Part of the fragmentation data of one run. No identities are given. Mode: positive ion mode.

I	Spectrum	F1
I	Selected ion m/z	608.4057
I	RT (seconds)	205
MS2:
369.238,6 | 367.221,13 | 367.187,12
365.203,7 | 365.152,14 | 363.191,4
363.153,8 | 351.192,10 | 350.180,3
349.178,13 | 347.156,6 | 345.147,3
337.118,5 | 325.210,6 | 319.117,6
307.162,4 | 295.160,4 | 293.146,3
291.130,12 | 285.141,9 | 268.168,14
267.166,100 | 181.055,7 | 177.117,5
170.065,13 | 133.090,15 | 114.070,5
89.062,9

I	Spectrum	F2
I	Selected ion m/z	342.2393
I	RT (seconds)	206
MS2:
342.240,100 | 340.192,7 | 241.151,5
203.134,5 | 181.128,19 | 181.054,13
163.117,37 | 163.081,19 | 153.133,15
145.106,36 | 144.106,29 | 139.116,34
135.122,33 | 135.084,5 | 133.103,5
123.084,14 | 121.105,30 | 119.089,7
109.105,5 | 109.068,6 | 107.089,14
105.072,7 | 105.037,18 | 97.068,7
95.088,42 | 93.072,14 | 85.031,81
81.073,10

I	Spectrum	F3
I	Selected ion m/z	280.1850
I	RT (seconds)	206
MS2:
263.089,3 | 246.150,4 | 245.146,32
245.077,7 | 228.139,4 | 227.136,58
227.067,4 | 190.120,3 | 189.119,48
171.107,31 | 156.083,7 | 153.096,11
143.111,5 | 135.085,12 | 133.105,3
126.104,7 | 125.100,100 | 114.071,3
110.074,10 | 109.105,3 | 107.089,25
101.099,3 | 98.108,3 | 97.104,57
93.073,4 | 83.088,20 | 81.073,7
79.058,5

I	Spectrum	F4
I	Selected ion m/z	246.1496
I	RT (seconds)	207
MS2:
198.191,5 | 183.107,5 | 171.068,15
170.066,100 | 167.114,10 | 163.117,7
145.107,5 | 143.075,5 | 142.070,23
135.085,6 | 133.105,8 | 131.090,7
125.100,18 | 125.065,6 | 119.087,7
117.073,6 | 115.057,22 | 109.068,8
107.088,13 | 105.073,10 | 101.061,6
97.104,12 | 95.089,6 | 93.074,6
91.057,9 | 83.089,9 | 81.072,10
79.057,10

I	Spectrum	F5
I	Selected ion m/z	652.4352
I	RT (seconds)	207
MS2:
652.435,11 | 636.412,8 | 635.409,22
397.257,2 | 393.205,4 | 383.218,2
369.239,3 | 367.223,4 | 367.188,2
353.220,2 | 351.191,3 | 338.120,3
337.118,18 | 309.199,3 | 308.166,2
307.163,8 | 265.174,5 | 221.146,9
178.121,5 | 177.118,42 | 175.102,6
134.094,8 | 133.090,100 | 131.075,6
117.095,2 | 90.066,3 | 89.062,57
87.047,7

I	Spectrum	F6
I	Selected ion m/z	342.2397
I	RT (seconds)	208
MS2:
342.240,59 | 267.167,15 | 181.128,9
181.057,7 | 165.134,7 | 163.117,24
163.081,18 | 153.132,11 | 147.121,9
145.105,16 | 144.107,22 | 139.117,18
135.121,23 | 133.105,4 | 123.121,14
123.084,12 | 121.105,20 | 119.089,9
109.104,5 | 109.068,5 | 107.088,9
105.073,9 | 105.037,19 | 97.068,6
95.089,29 | 93.072,9 | 85.031,100
81.072,10

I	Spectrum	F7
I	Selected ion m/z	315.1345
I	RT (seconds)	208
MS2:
263.089,8 | 245.078,8 | 227.068,4
183.108,7 | 170.065,13 | 165.097,4
161.102,3 | 155.112,3 | 151.044,3
150.068,8 | 149.102,2 | 149.065,100
147.087,3 | 144.085,2 | 137.099,2
125.063,4 | 123.085,6 | 119.088,4
111.084,2 | 107.089,2 | 106.039,4
105.073,3 | 105.036,32 | 99.047,8
97.067,3 | 95.089,4 | 85.031,3
81.073,4

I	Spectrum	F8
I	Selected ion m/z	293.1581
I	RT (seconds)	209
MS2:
293.158,100 | 291.131,53 | 277.134,3
276.131,16 | 248.135,3 | 245.078,7
227.070,3 | 209.122,3 | 197.122,3
169.064,48 | 158.086,3 | 155.110,3
152.037,28 | 151.117,4 | 151.053,46
137.103,3 | 135.089,4 | 133.104,6
127.116,4 | 124.041,6 | 123.057,5
121.105,3 | 114.070,3 | 109.104,3
109.071,4 | 107.089,3 | 91.055,3
84.047,3

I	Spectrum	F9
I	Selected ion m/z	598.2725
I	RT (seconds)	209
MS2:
415.180,29 | 401.174,15 | 383.163,14
371.163,6 | 351.136,6 | 331.129,7
330.122,11 | 265.117,19 | 263.090,17
247.106,13 | 245.079,6 | 235.105,26
223.104,11 | 219.109,8 | 218.098,5
217.094,32 | 206.096,15 | 205.093,100
203.078,7 | 191.076,5 | 190.069,16
187.082,7 | 181.056,8 | 174.069,4
173.066,37 | 168.080,5 | 167.076,47
145.068,5

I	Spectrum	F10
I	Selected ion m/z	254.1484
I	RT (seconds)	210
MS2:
252.176,8 | 245.079,8 | 219.110,6
180.148,9 | 166.127,5 | 163.081,9
159.086,6 | 144.107,6 | 139.116,36
137.065,10 | 135.086,5 | 130.054,26
121.105,7 | 121.070,5 | 114.070,100
107.088,7 | 105.073,5 | 105.037,17
97.104,5 | 97.068,7 | 95.087,11
95.053,6 | 93.073,10 | 91.059,6
85.030,6 | 84.048,13 | 83.053,10
81.074,5

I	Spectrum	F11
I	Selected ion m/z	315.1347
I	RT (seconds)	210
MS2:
263.090,12 | 246.080,3 | 245.079,18
227.068,6 | 209.053,3 | 189.051,2
183.109,5 | 165.096,3 | 151.115,2
150.069,6 | 149.101,2 | 149.065,100
147.121,2 | 145.108,2 | 141.096,3
137.101,2 | 135.087,2 | 125.064,3
123.121,2 | 123.082,2 | 119.089,3
115.063,2 | 109.069,2 | 106.039,3
105.037,34 | 99.047,7 | 95.052,3
81.074,3

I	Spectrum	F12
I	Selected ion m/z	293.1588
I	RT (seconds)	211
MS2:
293.159,100 | 291.133,13 | 276.131,15
248.133,5 | 245.075,4 | 202.112,3
179.094,3 | 178.093,13 | 170.124,15
169.065,47 | 160.082,6 | 159.123,3
152.038,32 | 151.054,47 | 137.100,3
135.092,4 | 134.101,4 | 133.105,3
132.085,3 | 131.090,3 | 124.042,7
123.057,10 | 114.068,3 | 111.085,3
109.107,3 | 109.070,3 | 107.088,4
105.072,3

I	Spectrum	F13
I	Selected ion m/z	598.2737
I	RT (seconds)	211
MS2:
415.180,68 | 401.176,12 | 383.163,16
371.163,7 | 351.137,7 | 331.129,7
330.123,11 | 293.160,7 | 271.176,5
265.117,20 | 263.091,41 | 247.106,11
245.079,19 | 235.105,27 | 223.105,12
219.109,8 | 217.094,34 | 206.097,15
205.094,100 | 203.078,7 | 191.075,5
190.069,17 | 187.082,7 | 174.070,5
173.066,41 | 168.080,5 | 167.076,51
145.069,5

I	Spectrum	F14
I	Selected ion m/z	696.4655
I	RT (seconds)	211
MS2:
696.466,17 | 680.443,8 | 679.440,23
549.181,5 | 511.245,3 | 507.223,2
425.232,3 | 423.215,4 | 397.258,2
353.230,3 | 309.203,4 | 293.159,6
271.176,10 | 265.175,4 | 221.147,9
219.131,3 | 178.122,5 | 177.119,45
175.103,5 | 147.082,3 | 134.094,8
133.091,100 | 131.075,6 | 130.054,3
117.095,2 | 90.066,2 | 89.063,48
87.047,5

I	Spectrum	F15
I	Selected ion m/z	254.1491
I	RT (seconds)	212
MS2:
236.183,4 | 235.142,6 | 219.112,4
201.096,5 | 180.144,6 | 173.103,5
167.076,4 | 163.082,6 | 159.087,6
149.101,6 | 147.122,4 | 145.107,6
139.118,12 | 135.086,7 | 130.054,19
125.028,9 | 122.077,14 | 121.068,6
119.092,4 | 114.071,100 | 109.067,6
105.073,6 | 105.038,19 | 93.073,5
84.048,10 | 83.052,5 | 81.073,6
79.058,4

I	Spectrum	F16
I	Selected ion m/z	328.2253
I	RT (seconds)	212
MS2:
328.225,100 | 326.218,15 | 294.193,52
276.182,22 | 263.093,15 | 254.092,18
251.139,12 | 245.081,15 | 224.046,70
209.022,27 | 167.112,17 | 163.014,23
149.101,21 | 149.066,90 | 144.108,35
125.101,57 | 123.084,15 | 121.105,17
114.070,13 | 107.089,48 | 105.074,12
105.037,26 | 97.105,17 | 95.089,13
93.073,12 | 85.032,26 | 81.073,29
79.057,21

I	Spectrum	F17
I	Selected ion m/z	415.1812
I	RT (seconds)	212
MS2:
415.182,7 | 413.263,4 | 413.231,5
412.255,3 | 281.101,8 | 280.098,3
264.095,12 | 263.091,99 | 262.089,2
246.082,9 | 245.079,100 | 237.119,3
229.095,5 | 228.070,3 | 227.068,32
225.119,2 | 217.092,3 | 211.103,2
209.056,8 | 205.094,4 | 189.051,8
173.066,2 | 171.039,3 | 167.078,3
165.096,3 | 137.064,2 | 123.085,3
114.071,3

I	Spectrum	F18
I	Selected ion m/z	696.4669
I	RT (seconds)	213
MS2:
696.469,14 | 680.439,11 | 679.436,18
511.241,15 | 429.170,16 | 411.248,10
410.231,11 | 409.236,28 | 396.226,11
395.220,67 | 393.206,14 | 383.221,11
381.199,11 | 379.186,12 | 367.223,14
351.191,20 | 325.177,12 | 323.159,28
321.181,11 | 307.164,13 | 293.159,11
220.146,12 | 209.089,9 | 203.118,26
181.057,12 | 177.118,39 | 133.091,100
89.063,49

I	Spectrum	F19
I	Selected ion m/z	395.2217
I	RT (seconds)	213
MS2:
395.222,100 | 393.207,21 | 377.212,2
375.199,1 | 364.236,2 | 337.185,1
333.181,1 | 321.157,1 | 279.143,7
263.091,3 | 245.077,2 | 243.180,2
229.131,1 | 221.125,4 | 211.104,2
183.108,2 | 167.112,1 | 167.078,2
165.098,2 | 163.119,3 | 151.081,8
147.122,2 | 137.100,1 | 125.102,2
123.085,2 | 121.105,2 | 114.070,7
107.088,2

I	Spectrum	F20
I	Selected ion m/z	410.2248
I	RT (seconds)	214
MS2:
410.225,27 | 408.224,2 | 407.220,2
391.226,3 | 286.166,1 | 280.097,1
197.088,1 | 133.070,7 | 115.073,6
114.070,100 | 108.056,1 | 107.053,11
86.074,2

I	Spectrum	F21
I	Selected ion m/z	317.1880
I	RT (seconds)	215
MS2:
309.115,1 | 291.101,2 | 268.106,2
187.119,7 | 177.014,3 | 165.095,2
161.102,4 | 159.086,2 | 159.003,2
150.069,3 | 149.066,40 | 148.088,1
147.086,13 | 145.070,5 | 137.101,2
134.074,2 | 133.070,22 | 125.065,2
123.086,1 | 121.069,4 | 119.090,2
108.057,6 | 107.053,100 | 105.072,3
105.038,18 | 99.048,2 | 98.980,2
97.068,1

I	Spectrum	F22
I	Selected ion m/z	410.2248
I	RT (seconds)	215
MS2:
410.225,24 | 407.224,1 | 392.215,1
133.070,7 | 115.073,6 | 114.070,100
107.053,10 | 86.075,1

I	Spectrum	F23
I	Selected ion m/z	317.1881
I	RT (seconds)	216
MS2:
291.102,2 | 225.052,3 | 223.140,2
211.084,2 | 207.043,1 | 187.118,8
177.015,3 | 161.103,5 | 159.086,3
159.002,3 | 150.070,3 | 149.102,1
149.065,44 | 147.086,10 | 146.076,1
145.070,7 | 134.074,2 | 133.070,22
125.102,1 | 121.069,3 | 119.090,1
108.056,8 | 107.053,100 | 106.042,1
105.073,4 | 105.038,15 | 98.978,2
95.053,2

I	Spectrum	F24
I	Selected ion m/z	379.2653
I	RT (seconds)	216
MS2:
377.287,9 | 377.215,23 | 377.177,16
362.214,17 | 359.203,11 | 291.100,11
279.142,12 | 268.111,9 | 185.053,13
177.120,34 | 177.015,14 | 159.002,10
153.136,9 | 149.065,10 | 147.120,12
141.096,13 | 133.091,100 | 124.085,9
123.085,12 | 114.071,21 | 109.107,9
107.089,10 | 107.054,45 | 102.072,17
95.090,10 | 89.063,77 | 87.048,10
73.031,12

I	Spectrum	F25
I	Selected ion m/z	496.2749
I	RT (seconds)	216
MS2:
299.177,3 | 283.166,2 | 282.168,5
281.165,23 | 279.150,3 | 268.108,3
211.085,1 | 188.123,5 | 187.120,34
181.058,1 | 175.119,1 | 173.102,2
161.103,9 | 149.066,1 | 148.090,2
147.086,16 | 145.070,4 | 134.073,2
133.070,27 | 131.054,1 | 121.069,4
114.070,1 | 108.056,10 | 107.053,100
85.032,2

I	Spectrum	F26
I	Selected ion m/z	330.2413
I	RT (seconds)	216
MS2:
330.243,23 | 328.226,15 | 271.165,3
253.153,6 | 209.125,2 | 169.129,14
167.113,4 | 157.055,10 | 151.118,4
150.069,5 | 149.102,4 | 149.065,100
144.107,10 | 141.133,35 | 127.081,3
125.101,10 | 125.064,3 | 123.121,4
123.084,3 | 121.107,2 | 109.105,7
107.089,7 | 105.038,23 | 97.104,3
85.068,3 | 85.032,38 | 81.073,4
79.058,3

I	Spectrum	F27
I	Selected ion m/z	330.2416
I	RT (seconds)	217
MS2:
330.241,17 | 328.227,8 | 253.155,8
169.129,6 | 167.114,2 | 157.056,9
153.098,3 | 151.118,3 | 150.069,7
149.101,4 | 149.066,100 | 144.108,9
141.133,15 | 127.117,3 | 125.101,6
123.121,6 | 111.084,2 | 109.105,9
109.068,2 | 107.089,6 | 105.038,25
99.047,2 | 97.105,3 | 95.089,2
86.035,2 | 85.032,38 | 81.073,4
79.058,3

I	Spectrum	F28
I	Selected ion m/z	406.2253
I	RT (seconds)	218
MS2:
403.730,9 | 391.225,10 | 389.210,9
225.156,15 | 197.087,8 | 195.146,43
177.135,23 | 159.125,7 | 159.035,8
153.134,10 | 151.118,7 | 149.138,25
141.024,16 | 139.080,15 | 137.102,7
136.126,12 | 135.122,100 | 133.105,20
133.092,14 | 125.065,22 | 123.085,6
121.069,7 | 114.071,67 | 113.026,7
107.089,13 | 107.053,12 | 93.074,11
89.063,16

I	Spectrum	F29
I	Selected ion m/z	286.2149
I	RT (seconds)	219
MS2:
286.215,18 | 252.182,1 | 228.143,1
227.138,12 | 206.175,2 | 144.108,12
129.084,2 | 125.101,1 | 114.071,1
97.105,2 | 86.036,4 | 85.032,100
84.084,1

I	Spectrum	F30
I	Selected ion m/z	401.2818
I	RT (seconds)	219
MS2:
399.326,11 | 399.220,17 | 233.090,8
223.141,7 | 193.131,11 | 183.110,8
177.120,28 | 167.116,8 | 163.083,22
155.107,7 | 151.082,8 | 149.104,8
149.066,8 | 147.123,8 | 145.108,7
139.081,10 | 135.122,10 | 135.085,13
133.092,100 | 124.087,11 | 123.086,11
109.070,8 | 107.092,12 | 105.037,11
102.073,18 | 89.064,85 | 80.058,11
73.033,16

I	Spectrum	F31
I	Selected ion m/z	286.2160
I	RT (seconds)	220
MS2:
286.216,18 | 228.143,1 | 227.139,12
144.109,13 | 129.085,1 | 125.102,1
97.106,2 | 86.036,4 | 85.032,100
84.085,1

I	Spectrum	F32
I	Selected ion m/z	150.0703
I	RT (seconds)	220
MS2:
150.070,2 | 106.043,10 | 105.040,100
96.057,3 | 95.054,29 | 78.046,2
77.042,23

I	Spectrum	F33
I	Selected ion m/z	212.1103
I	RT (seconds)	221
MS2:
150.070,7 | 149.067,50 | 106.042,11
105.039,100 | 95.053,10 | 77.042,7

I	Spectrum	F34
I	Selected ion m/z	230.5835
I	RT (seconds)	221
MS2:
215.033,8 | 197.022,6 | 179.010,4
169.131,2 | 160.999,2 | 151.073,1
150.070,10 | 149.067,70 | 106.042,10
105.039,100 | 95.053,7 | 77.042,4
73.032,1

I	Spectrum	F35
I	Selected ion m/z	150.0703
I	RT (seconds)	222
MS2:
150.071,2 | 106.043,9 | 105.040,100
96.057,2 | 95.054,29 | 78.046,2
77.043,23

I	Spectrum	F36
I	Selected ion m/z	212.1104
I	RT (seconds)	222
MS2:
150.070,7 | 149.067,51 | 106.042,11
105.039,100 | 95.054,10 | 77.043,7

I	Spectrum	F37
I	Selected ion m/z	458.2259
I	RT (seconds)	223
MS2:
330.162,1 | 266.159,1 | 265.157,6
248.149,3 | 247.145,19 | 229.134,3
217.096,1 | 203.117,2 | 175.084,3
159.036,1 | 152.086,10 | 151.083,100
141.025,7 | 127.081,2 | 113.029,1

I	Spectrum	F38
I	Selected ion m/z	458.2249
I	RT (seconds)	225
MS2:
330.163,1 | 265.156,4 | 248.148,3
247.145,18 | 247.112,1 | 229.134,3
203.117,2 | 175.083,3 | 159.035,1
152.086,11 | 151.083,100 | 141.025,8
127.081,2 | 123.087,1 | 113.028,1

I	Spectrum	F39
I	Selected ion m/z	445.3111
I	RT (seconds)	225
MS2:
443.309,2 | 443.255,3 | 442.261,2
301.111,3 | 274.157,4 | 249.162,1
247.097,2 | 235.096,2 | 234.094,13
233.090,100 | 230.150,1 | 221.149,2
189.065,2 | 177.121,10 | 155.110,2
152.085,2 | 151.083,4 | 146.101,3
134.095,1 | 133.092,21 | 124.086,5
114.072,1 | 111.079,2 | 102.072,5
89.063,18 | 87.048,2 | 80.059,2
73.032,2

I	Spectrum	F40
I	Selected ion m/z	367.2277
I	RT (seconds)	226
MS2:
367.227,100 | 365.213,28 | 365.160,5
350.220,6 | 349.216,22 | 347.201,1
317.204,1 | 315.224,1 | 309.182,3
291.172,2 | 254.170,2 | 252.140,2
251.138,15 | 249.157,2 | 224.048,3
219.098,2 | 195.109,1 | 171.093,3
149.102,1 | 149.066,1 | 147.121,2
135.087,1 | 130.093,3 | 123.085,7
114.071,2 | 107.092,1 | 95.090,1
84.085,4

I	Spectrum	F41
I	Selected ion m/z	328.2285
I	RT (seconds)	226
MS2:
328.229,25 | 326.219,23 | 325.216,8
247.097,16 | 167.115,12 | 163.120,11
149.103,7 | 149.067,93 | 145.108,6
144.108,19 | 137.102,7 | 133.107,9
127.118,21 | 126.104,8 | 125.101,100
125.066,11 | 123.085,13 | 121.106,7
119.090,9 | 114.072,6 | 109.106,64
109.071,8 | 107.091,16 | 105.038,29
99.049,11 | 95.090,7 | 85.032,25
79.058,8

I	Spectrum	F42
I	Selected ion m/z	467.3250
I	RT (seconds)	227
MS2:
465.268,59 | 464.268,6 | 451.288,9
449.269,9 | 409.237,6 | 351.195,9
293.185,12 | 291.189,6 | 290.189,24
267.169,9 | 267.133,22 | 261.123,12
251.135,6 | 235.180,6 | 233.089,6
221.149,7 | 177.121,36 | 155.107,12
146.102,11 | 144.084,8 | 137.065,7
134.096,8 | 133.092,100 | 124.086,19
114.071,17 | 102.072,15 | 89.064,72
80.059,11

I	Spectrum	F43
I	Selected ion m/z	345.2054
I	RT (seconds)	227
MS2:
345.205,81 | 301.112,7 | 293.191,4
283.100,2 | 274.184,15 | 273.181,100
195.110,3 | 181.058,6 | 167.114,5
163.119,3 | 163.082,9 | 151.082,4
149.104,4 | 147.122,2 | 145.107,3
139.082,3 | 137.102,4 | 135.088,3
133.107,3 | 131.092,2 | 127.082,3
125.102,3 | 125.066,3 | 123.085,3
107.091,3 | 105.075,2 | 105.038,11
99.048,2

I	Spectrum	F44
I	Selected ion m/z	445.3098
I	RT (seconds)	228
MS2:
443.256,7 | 442.314,7 | 442.256,6
387.254,4 | 319.125,4 | 301.110,13
237.120,4 | 234.094,13 | 233.090,100
203.155,5 | 195.112,4 | 179.114,4
175.120,4 | 167.114,5 | 165.099,6
153.099,6 | 151.119,6 | 151.082,5
149.101,5 | 145.109,5 | 135.086,5
133.107,4 | 127.081,5 | 125.101,7
123.086,4 | 114.071,7 | 107.090,4
107.053,7

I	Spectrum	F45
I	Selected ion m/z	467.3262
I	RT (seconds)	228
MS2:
465.271,73 | 464.261,6 | 451.287,11
449.273,13 | 409.242,8 | 351.198,8
344.190,6 | 293.187,21 | 290.190,31
267.133,7 | 265.154,7 | 261.123,10
251.139,8 | 235.180,8 | 221.161,11
177.121,37 | 155.110,11 | 147.124,6
134.096,7 | 133.093,100 | 124.086,18
114.071,30 | 107.091,6 | 102.072,20
89.064,83 | 87.049,10 | 80.058,11
73.032,9

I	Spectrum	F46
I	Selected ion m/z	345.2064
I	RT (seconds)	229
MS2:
345.206,85 | 293.190,3 | 275.180,3
274.184,10 | 273.181,100 | 181.059,3
167.115,5 | 163.119,3 | 163.084,10
153.099,8 | 149.104,5 | 147.124,3
145.107,3 | 139.118,3 | 139.082,3
137.102,4 | 135.086,3 | 133.108,3
127.082,6 | 125.102,5 | 125.067,4
123.086,4 | 121.107,3 | 107.091,3
105.038,11 | 99.049,3 | 95.089,3
93.074,3

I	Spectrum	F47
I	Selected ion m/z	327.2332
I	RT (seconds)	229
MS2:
325.216,15 | 167.115,8 | 165.099,7
163.119,8 | 153.099,19 | 149.104,12
147.124,9 | 145.108,10 | 144.109,14
139.082,8 | 137.103,8 | 135.086,11
133.106,9 | 127.118,27 | 127.081,8
125.102,17 | 125.066,12 | 123.087,11
119.091,8 | 109.106,100 | 109.070,11
107.090,15 | 105.074,8 | 99.049,9
95.090,8 | 93.074,12 | 85.032,8
81.074,9

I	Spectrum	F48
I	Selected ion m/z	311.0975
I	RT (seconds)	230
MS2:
311.097,17 | 246.118,2 | 245.116,12
230.092,5 | 218.035,7 | 173.067,9
167.114,1 | 158.018,2 | 157.088,6
157.022,2 | 156.085,100 | 156.019,41
155.077,10 | 154.069,12 | 149.104,1
149.068,1 | 141.061,4 | 140.053,1
127.056,4 | 126.072,2 | 125.065,4
120.061,1 | 110.065,3 | 109.053,2
108.050,41 | 93.059,2 | 92.054,22
85.033,2

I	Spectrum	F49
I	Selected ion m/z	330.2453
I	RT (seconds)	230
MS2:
330.246,47 | 271.168,5 | 213.121,2
195.111,4 | 167.116,2 | 153.099,4
150.071,4 | 149.104,2 | 149.067,89
147.124,3 | 145.110,3 | 145.057,3
144.109,12 | 133.108,4 | 128.121,2
127.118,32 | 125.066,8 | 123.086,2
119.091,2 | 110.110,8 | 109.107,100
107.091,3 | 105.038,20 | 93.075,2
85.033,5 | 83.090,3 | 81.075,4
67.058,6

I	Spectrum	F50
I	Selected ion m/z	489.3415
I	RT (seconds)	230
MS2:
487.278,4 | 315.171,5 | 281.188,4
277.163,6 | 267.170,4 | 261.124,4
249.162,4 | 233.091,6 | 221.150,8
183.111,4 | 178.123,4 | 177.122,47
175.106,5 | 155.108,11 | 146.104,9
144.086,6 | 134.095,6 | 133.093,100
131.077,7 | 124.087,16 | 123.087,4
114.071,9 | 109.070,4 | 102.073,15
89.064,72 | 87.048,7 | 80.059,8
73.033,4

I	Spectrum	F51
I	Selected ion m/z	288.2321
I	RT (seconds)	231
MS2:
288.231,15 | 286.195,3 | 246.209,20
244.190,3 | 229.156,14 | 175.119,4
169.095,8 | 167.117,3 | 151.120,3
151.082,3 | 150.136,6 | 149.105,4
147.124,4 | 145.132,3 | 145.108,3
144.110,11 | 143.115,3 | 141.098,3
133.109,3 | 131.092,3 | 125.101,4
121.108,3 | 109.107,5 | 109.081,27
107.091,4 | 93.074,3 | 86.036,4
85.032,100

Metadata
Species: Homo sapiens
MS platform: impact
Material: feces
Method: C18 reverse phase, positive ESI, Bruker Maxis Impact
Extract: methanol-water (1:1)
Clinical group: type 1 diabetes
Title: SEED Grants - - Fecal
